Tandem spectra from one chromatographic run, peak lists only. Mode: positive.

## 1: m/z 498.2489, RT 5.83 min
m/z  intensité
182.0963  0.06
183.1021  0.38
184.0880  0.10
224.1069  0.11
225.1128  1.00
226.1162  0.15

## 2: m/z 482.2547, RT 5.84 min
m/z  intensité
183.1010  0.05
195.1006  0.02
196.1128  0.16
197.1180  1.00
198.1215  0.10
210.0916  0.02
210.1269  0.10
211.0950  0.07
211.1335  0.83
212.1374  0.18
277.1808  0.02
466.2200  0.02
467.2249  0.05
468.2349  0.02
482.2535  0.42

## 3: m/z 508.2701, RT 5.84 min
m/z  intensité
159.0686  0.02
168.0925  0.05
183.1023  0.04
197.1194  0.04
220.1114  0.11
222.1232  0.02
234.1274  0.16
235.1339  1.00
236.1403  0.52
237.1127  0.15
237.1445  0.09
238.1193  0.04
268.1332  0.04
508.2700  0.91

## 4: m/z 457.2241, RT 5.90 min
m/z  intensité
182.0767  0.02
182.0943  0.04
183.1026  0.65
184.0865  1.00
185.0894  0.14
211.1321  0.02
396.2318  0.03

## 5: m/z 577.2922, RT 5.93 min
m/z  intensité
120.0673  0.05
140.0668  0.11
183.0982  0.17
197.1188  0.11
205.0974  0.06
211.0958  0.07
211.1345  0.05
263.0571  0.05
293.2141  0.06
293.9973  0.05
303.1470  0.08
304.1530  0.61
305.1620  0.36
306.1707  1.00
307.1769  0.22
327.1421  0.05
329.0533  0.05
390.1041  0.06
449.1672  0.05
449.2109  0.09
451.2235  0.14
452.2300  0.05
485.2722  0.06
516.3371  0.05
559.4627  0.05
562.2814  0.09
575.3474  0.15
577.2974  0.11

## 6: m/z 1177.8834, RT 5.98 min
m/z  intensité
339.2683  0.06
340.2712  0.02
355.2615  0.03
357.2788  1.00
358.2820  0.26
359.2858  0.03
373.2755  0.05
375.2895  0.13
376.2927  0.04
785.5917  0.08
786.5917  0.04

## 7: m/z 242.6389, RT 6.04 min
m/z  intensité
163.0629  0.04
182.0942  0.05
183.1037  0.03
196.1121  0.11
197.1181  1.00
198.1215  0.17
210.1254  0.02
211.1329  0.09
212.1402  0.03

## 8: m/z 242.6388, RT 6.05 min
m/z  intensité
146.0602  0.02
162.0553  0.02
163.0620  0.05
182.0953  0.05
183.1026  0.03
196.1115  0.13
197.1182  1.00
198.1209  0.15
211.1334  0.06
212.1407  0.03

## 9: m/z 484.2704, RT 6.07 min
m/z  intensité
196.1120  0.19
197.1183  0.85
198.1214  0.18
210.1274  0.14
211.1339  1.00
212.1377  0.20
466.2593  0.02
469.2462  0.07
484.2698  0.66

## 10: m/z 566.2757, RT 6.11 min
m/z  intensité
292.1329  0.12
293.1393  1.00
294.1426  0.21

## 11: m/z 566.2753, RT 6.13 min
m/z  intensité
292.1331  0.13
293.1393  1.00
294.1425  0.20
295.1483  0.03

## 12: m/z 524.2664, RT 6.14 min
m/z  intensité
107.0862  0.03
109.0999  0.03
120.0829  0.03
185.1051  0.03
197.1169  0.05
211.0994  0.06
211.1287  0.04
234.1236  0.08
235.1356  1.00
236.1396  0.48
237.1451  0.11
249.1563  0.06
250.1575  0.06
251.1307  0.20
268.1338  0.04
397.1884  0.05
398.1956  0.40
399.2022  0.11
400.2100  0.04
426.1921  0.11
427.1951  0.04
449.2182  0.03
461.7311  0.03
488.2477  0.03
504.3373  0.03
521.3257  0.04
522.2872  0.13
524.2639  0.58

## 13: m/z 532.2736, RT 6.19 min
m/z  intensité
196.1113  0.05
197.1179  0.25
198.1204  0.04
210.1278  0.11
211.1337  1.00
212.1372  0.15
440.2788  0.09
441.2830  0.03
484.2665  0.04
530.3716  0.02
532.2783  0.03

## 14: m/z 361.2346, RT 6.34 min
m/z  intensité
95.0452  0.05
100.0758  0.05
103.0566  0.09
107.0868  0.05
121.0933  0.06
126.0194  0.06
131.0811  0.07
133.9626  0.07
143.0841  0.05
147.1324  0.05
163.1560  0.06
175.1018  0.07
197.0886  0.06
197.1266  0.07
203.1075  0.06
210.0870  0.06
211.1094  0.05
223.0552  0.07
229.1314  0.05
239.1746  0.06
301.2670  0.05
313.2419  0.05
327.1730  0.05
327.2583  0.05
343.2731  0.06
354.9362  0.05
359.2186  0.14
361.2343  1.00

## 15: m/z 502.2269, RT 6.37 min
m/z  intensité
182.0964  0.04
183.1023  0.30
184.1056  0.03
214.0669  0.07
228.0842  0.09
229.0900  1.00
230.0938  0.15
231.0864  0.04

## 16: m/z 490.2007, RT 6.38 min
m/z  intensité
216.0569  0.11
217.0635  1.00
218.0657  0.14
219.0610  0.23

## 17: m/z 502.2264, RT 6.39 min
m/z  intensité
182.0957  0.06
183.1021  0.32
184.1048  0.04
214.0666  0.06
228.0835  0.11
229.0901  1.00
230.0939  0.13
231.0867  0.03

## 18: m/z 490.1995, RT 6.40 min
m/z  intensité
181.0866  0.03
216.0571  0.10
217.0632  1.00
218.0676  0.14
219.0610  0.28

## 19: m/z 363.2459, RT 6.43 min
m/z  intensité
83.0941  0.02
93.0750  0.02
100.1132  0.16
105.0316  0.02
105.0707  0.04
129.0679  0.03
135.0196  0.02
153.9903  0.02
159.1175  0.04
162.0554  0.02
178.1080  0.03
181.0842  0.03
182.0910  0.04
183.1168  0.03
196.1124  0.15
197.1179  0.94
198.1224  0.10
203.0923  0.05
210.1273  0.20
211.1342  1.00
212.1386  0.20
216.1020  0.02
224.1417  0.03
273.0208  0.02
283.2669  0.05
305.2924  0.03
347.2974  0.02
361.3165  0.03

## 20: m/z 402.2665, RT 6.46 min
m/z  intensité
91.0543  0.03
99.0451  0.02
102.0560  0.06
109.1032  0.02
113.0683  0.04
120.0910  0.03
136.1189  0.03
147.1155  0.03
148.9650  0.03
149.0272  0.17
159.1184  0.03
166.0544  0.12
168.0504  0.02
182.0907  0.04
183.0992  0.05
184.1037  0.03
219.2050  0.03
292.2623  0.17
293.2659  0.08
296.2945  0.27
296.3379  0.03
297.2978  0.31
298.3075  0.04
338.2689  1.00
339.2686  0.15
340.2782  0.05
357.9893  0.02
385.3436  0.04

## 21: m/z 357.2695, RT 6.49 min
m/z  intensité
93.0671  0.53
95.0848  0.76
105.0754  0.41
107.0855  0.34
115.9661  0.34
119.0874  0.40
121.0994  1.00
143.0948  0.36
147.1179  0.66
149.1312  0.80
159.1170  0.88
161.1304  0.78
173.1360  0.36
175.1544  0.48
176.0738  0.41
181.1247  0.37
183.1020  0.47
201.1610  0.53
203.1430  0.62
211.2049  0.67
212.2055  0.61
215.1842  0.41
221.1544  0.86
247.1721  0.34
256.2219  0.55
258.2253  0.35
310.3105  0.36
321.2631  0.34

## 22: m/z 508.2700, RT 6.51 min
m/z  intensité
220.1113  0.04
221.1165  0.02
234.1276  0.08
235.1338  0.84
236.1405  0.44
237.1448  0.07
268.1302  0.03
491.3862  0.02
508.2701  1.00

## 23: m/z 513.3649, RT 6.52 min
m/z  intensité
141.1032  0.26
155.1169  0.21
166.0852  0.47
172.0704  0.12
183.1117  0.59
187.1084  0.56
196.1094  0.12
197.1130  0.13
200.1397  0.31
211.1311  0.10
211.2062  0.87
212.0912  0.60
212.2099  0.21
213.0951  0.25
223.0996  0.17
225.1061  0.10
229.1167  0.48
235.1341  0.55
236.1362  0.58
237.1408  0.47
238.1473  0.10
240.1341  0.48
240.2332  0.23
246.1455  0.29
268.2288  0.70
269.2265  0.19
510.2786  1.00
511.2838  0.24

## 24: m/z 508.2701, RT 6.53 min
m/z  intensité
220.1103  0.05
234.1270  0.10
235.1340  1.00
236.1403  0.55
237.1446  0.09
268.1314  0.05
508.2693  0.96

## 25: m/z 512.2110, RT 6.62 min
m/z  intensité
95.0807  0.03
109.1008  0.03
123.1163  0.04
146.0571  0.05
152.0744  0.04
171.1144  0.03
183.0956  0.05
184.0742  0.04
184.1092  0.03
197.1174  0.05
199.0598  0.03
200.0614  0.04
211.0987  0.04
212.1042  0.23
213.1119  0.05
223.0927  0.04
226.1234  0.13
227.1289  0.64
228.1331  0.09
235.1355  0.03
238.0681  0.15
239.0753  0.58
240.0814  0.23
241.0831  0.03
288.1582  0.10
312.2888  0.04
509.3201  0.07
512.2097  1.00

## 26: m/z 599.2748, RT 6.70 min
m/z  intensité
167.0847  0.03
168.0917  0.25
169.0943  0.03
325.1334  0.11
326.1392  1.00
327.1424  0.22
599.2731  0.04

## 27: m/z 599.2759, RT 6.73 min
m/z  intensité
167.0855  0.02
168.0918  0.29
169.0951  0.04
325.1326  0.11
326.1396  1.00
327.1422  0.24
599.2708  0.03

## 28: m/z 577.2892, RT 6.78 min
m/z  intensité
301.1364  0.05
302.1402  1.00
303.1443  0.29
304.1550  0.53
305.1574  0.13
335.1372  0.03
447.1924  0.13
448.1934  0.07
449.2065  0.05
575.2764  0.30
577.2928  0.25

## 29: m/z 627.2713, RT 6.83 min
m/z  intensité
144.0443  0.29
159.0671  0.02
182.0950  0.08
183.1025  0.67
184.1063  0.07
209.0806  0.06
353.1278  0.12
354.1351  1.00
355.1372  0.28
356.1465  0.03
624.0324  0.04

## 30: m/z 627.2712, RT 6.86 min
m/z  intensité
98.9859  0.04
111.0459  0.02
121.1007  0.02
144.0444  0.33
157.0812  0.02
179.1463  0.02
182.0981  0.06
183.1020  0.83
184.1041  0.08
197.1182  0.02
201.0540  0.02
209.0807  0.09
211.1355  0.03
245.1523  0.02
248.0643  0.03
255.2162  0.03
298.0740  0.03
308.2600  0.02
326.8680  0.02
353.1304  0.15
354.1326  1.00
355.1363  0.30
356.1395  0.05
533.2910  0.02
541.0142  0.03
542.0182  0.05
560.0224  0.03
624.0302  0.23

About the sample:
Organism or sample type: Mus musculus
Mass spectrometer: impact
Run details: method: C18 RP-UHPLC, Bruker Maxis Impact, positive ESI; extract: methanol-water (1:1); material: caecum tissue; health: healthy
Data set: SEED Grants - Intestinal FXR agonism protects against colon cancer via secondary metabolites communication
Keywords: SEED Grants, Mouse, GNPS, Metabolomics
